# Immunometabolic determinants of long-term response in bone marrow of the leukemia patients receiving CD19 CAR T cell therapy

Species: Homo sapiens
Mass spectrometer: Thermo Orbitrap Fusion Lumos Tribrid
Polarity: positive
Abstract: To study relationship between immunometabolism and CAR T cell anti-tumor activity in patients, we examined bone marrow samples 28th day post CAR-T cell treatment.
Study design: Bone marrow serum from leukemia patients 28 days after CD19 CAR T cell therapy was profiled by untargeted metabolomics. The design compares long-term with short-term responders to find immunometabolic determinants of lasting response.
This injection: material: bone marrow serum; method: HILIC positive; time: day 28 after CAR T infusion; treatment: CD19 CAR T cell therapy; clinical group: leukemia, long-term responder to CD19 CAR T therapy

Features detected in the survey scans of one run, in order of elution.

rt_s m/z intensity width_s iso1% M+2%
47 454.1142 9.4e5 3 24 -
47 210.0091 2.8e5 48 - -
48 203.0008 9.1e5 3 - -
48 271.0274 2.7e5 4 - -
48 301.0378 2.2e5 3 - -
48 440.1009 8.9e5 2 - -
48 405.0638 6.7e5 2 - -
48 217.1047 6.3e5 5 - -
48 104.9923 5.0e5 6 - -
48 186.9953 4.4e5 5 - -
48 359.0961 3.9e5 2 - -
48 158.9640 3.7e5 2 - -
48 280.1543 3.7e5 55 - -
48 123.0440 3.2e5 2 - -
48 268.9984 3.0e5 10 - -
48 261.1311 2.3e5 10 - -
48 322.9701 1.8e5 11 - -
49 386.0616 1.3e6 2 - -
49 375.0532 2.1e5 2 - -
49 264.1728 4.2e5 34 - -
49 135.0440 3.4e5 8 - -
49 165.9829 2.0e5 8 - -
49 534.0707 1.7e5 2 - -
49 264.1809 1.6e5 4 - -
50 271.0601 8.9e5 2 - -
51 363.1720 1.3e6 2 - -
51 146.9804 2.7e5 13 - -
51 428.1156 1.6e6 2 - -
51 411.0891 1.2e6 2 - -
51 232.0061 5.0e5 2 - -
51 259.0297 3.2e5 4 - -
51 380.0127 1.6e5 2 - -
52 255.0652 5.7e5 2 - -
52 684.2026 4.1e5 2 - -
53 610.1838 1.5e6 2 53 34
53 245.0657 1.0e6 2 - -
53 536.1652 1.0e6 3 - -
53 532.3840 9.9e5 2 - -
53 776.2318 7.8e5 2 74 -
53 656.2262 7.1e5 2 - -
53 543.3888 5.7e5 2 - -
53 126.1107 3.5e5 53 - -
53 685.2033 3.5e5 2 - -
53 291.2532 3.4e5 56 - -
53 599.5030 3.4e5 3 - -
53 634.5404 3.1e5 4 - -
53 283.1751 2.4e5 15 - -
53 89.0597 2.2e5 5 - -
54 339.2893 1.8e6 5 21 -
54 702.2130 1.6e6 2 64 36
54 429.0887 1.5e6 2 44 20
54 315.2166 1.4e6 2 - -
54 111.0076 1.3e6 2 - -
54 129.0182 1.2e6 2 - -
54 281.0511 1.2e6 3 - -
54 308.0259 1.1e6 3 - -
54 582.2069 9.4e5 2 58 -
54 213.1123 9.0e5 2 - -
54 320.9509 7.5e5 2 - -
54 311.2581 7.0e5 3 - -
54 519.1384 6.7e5 3 55 -
54 503.1074 6.2e5 2 - -
54 320.7002 6.1e5 2 - -
54 139.0026 6.0e5 2 - -
54 650.5347 6.0e5 3 - -
54 648.5193 5.6e5 2 - -
54 615.4976 5.1e5 3 - -
54 359.0284 4.8e5 2 - -
54 617.5131 4.4e5 3 - -
54 427.5986 4.1e5 2 - -
54 601.5190 3.9e5 3 - -
54 335.2579 3.7e5 2 - -
54 391.2845 3.5e5 4 - -
54 575.5021 3.2e5 3 - -
54 250.0559 3.0e5 3 - -
54 353.2695 2.9e5 5 - -
54 613.4827 2.9e5 3 48 -
54 652.5498 2.7e5 3 - -
54 626.5342 2.6e5 3 - -
54 325.2008 2.5e5 4 - -
54 607.3903 2.4e5 2 - -
54 636.5556 2.4e5 4 - -
54 247.0884 2.2e5 54 - -
54 382.0445 2.2e5 2 - -
54 79.0416 2.1e5 5 - -
54 341.0176 1.9e5 2 - -
54 136.1120 1.8e5 4 - -
54 274.2740 1.8e5 54 - -
54 195.1226 1.4e6 55 10 -
54 498.8037 1.4e6 2 57 -
54 299.0618 1.3e6 3 25 -
54 637.3049 1.2e6 2 34 -
54 473.3178 1.1e6 2 - -
54 114.0913 1.0e6 7 - -
54 654.3316 6.7e5 2 - -
54 506.3395 6.0e5 2 - -
54 322.0778 6.0e5 3 - -
54 225.0606 4.5e5 2 - -
54 462.3424 4.3e5 2 - -
54 373.0806 3.8e5 2 - -
